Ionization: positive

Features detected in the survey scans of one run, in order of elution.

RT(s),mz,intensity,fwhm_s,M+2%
507,522.595,1.2e4,5,9
507,472.359,5.5e3,5,-
507,776.586,5.8e3,3,-
508,708.506,1.7e4,13,-
508,663.453,1.5e4,14,-
508,149.081,5.4e3,51,-
508,162.102,4.6e3,94,-
508,732.557,1.9e4,4,-
508,136.020,6.2e3,108,-
508,612.178,4.1e3,4,-
508,685.434,7.4e3,14,-
508,709.508,7.4e3,14,-
508,737.517,5.8e3,4,-
509,688.535,2.1e4,4,9
509,693.490,9.8e3,4,12
510,644.508,2.4e4,4,8
510,649.464,1.9e4,4,7
510,209.202,2.3e4,2,-
510,284.296,2.3e4,2,-
510,332.330,1.4e4,2,-
510,316.931,9.1e3,2,-
510,393.214,8.3e3,2,-
510,167.991,6.3e3,1,-
510,132.054,3.8e3,2,-
511,600.482,2.3e4,4,7
511,247.167,5.3e3,18,-
511,628.515,4.2e3,3,-
511,556.458,2.2e4,3,6
511,512.429,7.8e3,4,-
511,584.488,7.5e3,4,-
512,517.387,2.9e4,4,5
512,473.361,1.1e4,4,-
512,540.462,7.2e3,4,-
513,229.139,1.0e4,42,-
513,359.238,7.3e3,20,-
515,413.474,2.2e4,3,-
515,167.032,3.8e3,4,-
516,149.022,1.4e4,4,-
516,166.105,8.0e3,139,-
516,429.240,7.5e3,4,12
